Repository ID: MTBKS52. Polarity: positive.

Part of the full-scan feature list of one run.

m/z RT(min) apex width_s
785.207 4.59 2.1e1 4
111.988 4.59 1.4e1 9
143.118 4.59 7.4e0 6
236.955 4.59 4.1e0 4
171.153 4.61 4.1e0 6
186.959 4.63 3.5e1 7
611.178 4.63 2.4e1 6
171.994 4.63 1.3e1 4
671.188 4.64 1.4e1 3
640.192 4.64 6.1e0 4
522.204 4.65 9.7e0 3
626.193 4.66 1.1e1 10
578.159 4.66 7.6e0 4
577.165 4.67 2.5e1 11
158.006 4.67 1.3e1 3
577.173 4.68 3.1e1 5
112.966 4.68 1.1e1 3
140.963 4.68 5.1e0 2
102.099 4.69 5.2e0 5
155.001 4.73 1.2e1 3
143.965 4.73 9.1e0 4
466.131 4.73 3.0e0 3
115.967 4.74 1.3e1 8
596.182 4.74 1.1e1 5
145.938 4.74 1.0e1 5
625.199 4.74 2.5e1 5
111.986 4.75 1.2e1 6
577.158 4.79 3.1e1 7
793.233 4.79 5.1e0 3
128.957 4.80 3.5e1 7
186.962 4.80 3.4e1 5
207.068 4.81 2.4e1 3
111.989 4.82 1.2e1 5
148.043 4.82 3.0e0 5
165.055 4.83 1.0e1 5
375.010 4.84 2.9e1 3
102.014 4.84 9.7e0 5
169.994 4.84 6.1e0 4
823.229 4.85 3.8e1 4
834.232 4.85 1.1e1 3
139.996 4.85 9.1e0 6
857.158 4.85 2.1e1 2
429.074 4.85 1.9e1 3
1624.369 4.85 1.5e1 2
624.276 4.86 2.6e1 5
798.659 4.86 6.2e0 4
944.161 4.86 6.0e0 4
1595.384 4.87 2.5e1 4
813.175 4.87 2.5e1 4
797.670 4.87 2.0e1 3
770.359 4.87 5.6e0 3
149.956 4.87 5.2e0 4
649.098 4.88 1.5e1 5
607.169 4.89 6.1e0 6
111.983 4.90 1.4e1 7
565.157 4.90 1.2e1 3
112.017 4.90 1.6e1 12
595.180 4.92 3.2e1 5
115.964 4.92 1.4e1 2
131.971 4.93 4.1e0 5
355.126 4.96 2.5e1 3
145.936 4.96 9.7e0 6
100.513 4.96 8.1e0 6
819.262 4.96 3.0e0 3
169.986 4.96 1.5e1 5
582.157 4.96 8.1e0 4
139.029 4.96 5.7e0 3
794.238 4.96 4.1e0 4
185.996 4.98 2.4e0 4
112.017 4.99 1.8e1 9
114.976 4.99 8.4e0 3
595.172 5.00 3.2e1 6
158.007 5.00 1.7e1 6
112.021 5.00 1.4e1 5
169.979 5.00 9.1e0 5
102.011 5.00 8.1e0 11
772.233 5.01 1.6e1 3
566.180 5.01 9.1e0 3
237.111 5.03 1.6e1 5
110.020 5.03 1.5e1 7
661.178 5.03 5.1e0 4
569.318 5.04 1.6e1 5
638.177 5.04 8.1e0 3
111.988 5.05 1.3e1 4
102.011 5.06 8.1e0 11
273.176 5.06 6.1e0 4
100.006 5.07 3.0e0 5
803.232 5.07 6.1e0 7
714.129 5.07 2.0e0 5
169.980 5.09 1.6e1 3
156.978 5.09 1.3e1 3
102.096 5.09 6.1e0 3
111.520 5.09 5.1e0 9
187.957 5.09 3.0e0 4
351.069 5.10 8.1e0 6
565.181 5.10 5.1e0 4
569.186 5.12 3.7e1 4
209.160 5.13 1.2e1 4
789.226 5.13 7.1e0 4
394.213 5.13 4.1e0 5
